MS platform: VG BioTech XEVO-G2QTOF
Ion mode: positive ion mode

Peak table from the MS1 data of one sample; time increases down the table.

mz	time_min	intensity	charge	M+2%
303.051	4.72	2.1e2	-	-
529.183	4.72	1.8e2	-	-
171.148	4.72	1.7e2	-	-
153.130	4.72	1.4e2	-	-
209.151	4.73	3.7e2	-	-
193.160	4.73	2.4e2	-	-
816.266	4.73	2.4e2	-	-
609.158	4.73	2.2e2	-	-
509.173	4.73	2.1e2	-	-
221.151	4.73	1.5e2	-	-
609.168	4.74	3.1e2	-	-
427.236	4.74	1.6e2	-	-
563.200	4.74	1.6e2	-	-
547.214	4.74	1.4e2	-	-
705.245	4.74	3.1e2	1	-
692.236	4.74	2.5e2	-	-
355.103	4.74	2.5e2	-	-
125.096	4.74	2.0e2	-	-
135.114	4.74	2.0e2	-	-
181.120	4.74	1.3e2	-	-
690.214	4.75	4.3e2	-	-
186.956	4.75	3.1e2	-	-
133.103	4.75	3.0e2	-	-
130.011	4.75	1.8e2	-	-
627.180	4.75	1.4e2	-	-
509.183	4.76	4.1e2	-	-
211.132	4.76	1.4e2	-	-
664.192	4.76	1.4e2	-	-
705.230	4.76	4.5e2	-	-
175.149	4.76	3.9e2	-	-
133.098	4.76	2.5e2	-	-
433.102	4.76	1.6e2	-	-
560.396	4.77	4.2e2	-	-
565.198	4.77	3.7e2	-	-
427.163	4.77	3.2e2	-	-
130.968	4.77	2.9e2	-	-
561.399	4.77	2.8e2	-	-
607.275	4.77	1.3e2	-	-
211.122	4.80	4.3e2	-	-
611.181	4.80	4.0e2	-	-
171.990	4.80	1.9e2	-	-
820.314	4.80	1.4e2	-	-
664.227	4.80	1.3e2	-	-
285.626	4.81	4.1e2	-	-
821.281	4.81	1.6e2	-	-
589.276	4.81	1.5e2	-	-
635.257	4.81	1.4e2	-	-
877.573	4.81	1.3e2	-	-
837.306	4.81	1.3e2	-	-
607.156	4.82	2.6e2	-	-
139.112	4.82	1.3e2	-	-
499.202	4.82	1.2e2	-	-
169.977	4.84	3.7e2	-	-
570.238	4.84	3.0e2	-	-
510.188	4.84	1.9e2	-	-
607.146	4.84	1.3e2	-	-
1048.555	4.85	3.4e2	-	-
691.237	4.85	2.8e2	-	-
155.105	4.85	1.4e2	-	-
519.197	4.86	4.5e2	-	-
449.226	4.86	3.5e2	-	-
520.200	4.86	2.7e2	-	-
567.196	4.86	2.2e2	-	-
731.646	4.86	1.6e2	-	-
543.771	4.86	1.5e2	-	-
547.197	4.86	1.4e2	-	-
810.322	4.86	1.3e2	-	-
519.216	4.86	1.3e2	-	-
887.294	4.86	1.2e2	-	-
207.158	4.87	2.0e2	-	-
877.981	4.87	1.8e2	-	-
808.323	4.87	1.4e2	-	-
555.243	4.87	1.4e2	-	-
554.244	4.87	1.3e2	-	-
127.039	4.87	1.3e2	-	-
568.212	4.87	1.3e2	-	-
301.626	4.88	3.8e2	-	-
112.017	4.88	3.1e2	-	-
779.273	4.88	2.5e2	-	-
627.169	4.88	1.7e2	-	-
450.109	4.88	1.5e2	-	-
157.123	4.88	1.5e2	-	-
554.262	4.88	1.3e2	-	-
571.262	4.89	3.4e2	-	-
207.066	4.89	3.3e2	-	-
186.959	4.89	2.0e2	-	-
426.192	4.89	1.2e2	-	-
484.277	4.90	3.1e2	-	-
628.259	4.90	2.5e2	-	-
551.233	4.90	1.8e2	-	-
359.279	4.90	4.4e2	-	-
511.188	4.90	3.9e2	1	-
195.138	4.90	2.7e2	-	-
173.156	4.90	1.6e2	-	-
465.198	4.90	1.5e2	-	-
133.102	4.93	4.4e2	-	-
209.154	4.93	3.7e2	-	-
137.095	4.93	2.4e2	-	-
581.196	4.93	2.4e2	-	-
593.170	4.93	2.2e2	-	-
545.206	4.93	2.1e2	-	-
154.990	4.93	2.1e2	-	-
182.987	4.93	2.1e2	-	-
184.982	4.93	1.8e2	-	-
125.096	4.93	1.6e2	-	-
528.194	4.93	1.4e2	-	-
509.178	4.94	1.5e2	-	-
236.143	4.94	1.2e2	-	-
440.196	4.95	3.7e2	-	-
339.252	4.95	2.4e2	-	-
655.160	4.95	2.3e2	-	-
513.219	4.95	2.0e2	-	-
618.230	4.96	4.1e2	-	-
531.214	4.96	2.4e2	-	-
611.192	4.96	2.3e2	-	-
90.505	4.96	1.5e2	-	-
163.035	4.96	3.8e2	-	-
495.196	4.96	1.8e2	-	-
630.258	4.96	1.4e2	-	-
195.134	4.97	1.2e2	-	-
186.956	4.98	3.4e2	-	-
678.243	4.98	1.5e2	-	-
141.958	4.98	1.5e2	-	-
630.284	4.98	1.7e2	-	-
211.171	4.98	1.5e2	-	-
345.302	4.99	2.8e2	-	-
630.195	4.99	2.6e2	-	-
147.930	4.99	2.0e2	-	-
678.261	4.99	1.8e2	-	-
648.225	4.99	1.7e2	-	-
565.221	4.99	1.3e2	-	-
840.335	4.99	1.2e2	-	-
130.007	4.99	1.9e2	-	-
169.118	4.99	1.3e2	-	-
182.984	5.00	1.8e2	-	-
525.356	5.00	1.2e2	-	-
163.042	5.00	2.8e2	-	-
588.260	5.00	2.6e2	-	-
211.133	5.00	1.3e2	-	-
678.274	5.00	1.2e2	-	-
171.143	5.01	1.8e2	-	-
154.989	5.01	1.7e2	-	-
158.003	5.01	3.4e2	-	-
839.323	5.01	2.0e2	-	-
591.157	5.01	1.9e2	-	-
777.280	5.01	1.8e2	-	-
467.204	5.01	1.4e2	-	-
565.174	5.02	3.6e2	-	-
186.952	5.02	1.6e2	-	-
125.058	5.02	1.4e2	-	-
89.506	5.02	1.4e2	-	-
123.117	5.02	1.3e2	-	-
128.951	5.03	2.5e2	-	-
778.256	5.03	2.8e2	-	-
533.188	5.03	2.5e2	-	-
449.108	5.04	3.7e2	-	-
604.268	5.04	1.9e2	-	-
169.982	5.04	1.5e2	-	-
586.245	5.05	4.1e2	1	-
610.171	5.05	3.0e2	-	-
581.218	5.05	2.8e2	-	-
209.156	5.05	1.9e2	-	-
563.192	5.05	1.8e2	-	-
1152.347	5.09	4.5e2	-	-
1151.362	5.09	4.0e2	-	-
529.209	5.09	3.8e2	1	-
467.241	5.09	3.0e2	-	-
648.281	5.09	3.0e2	-	-
171.149	5.09	1.7e2	-	-
568.219	5.09	1.4e2	-	-
737.101	5.09	1.2e2	-	-
763.128	5.10	4.2e2	-	-
666.176	5.10	3.8e2	-	-
551.231	5.10	2.6e2	-	-
809.094	5.10	2.4e2	-	-
719.102	5.10	1.9e2	-	-
147.117	5.10	1.6e2	-	-
765.114	5.10	1.5e2	-	-
147.933	5.10	1.5e2	-	-
737.115	5.10	1.4e2	-	-
761.137	5.12	1.6e2	-	-
764.141	5.12	1.4e2	-	-
254.154	5.14	2.3e2	-	-
469.226	5.14	2.2e2	-	-
765.136	5.14	2.1e2	-	-
1134.344	5.14	1.4e2	1	-
1256.364	5.16	3.5e2	-	-
761.118	5.16	2.0e2	-	-
190.960	5.16	1.9e2	-	-
623.143	5.18	3.3e2	-	-
512.193	5.18	3.2e2	-	-
449.116	5.18	2.8e2	-	-
663.123	5.18	2.6e2	-	-
355.101	5.18	2.2e2	-	-
1118.332	5.18	2.1e2	-	-
169.972	5.22	1.4e2	-	-
819.290	5.24	1.8e2	-	-
671.439	5.24	1.2e2	-	-
1019.355	5.25	2.9e2	-	-
153.129	5.25	2.2e2	-	-
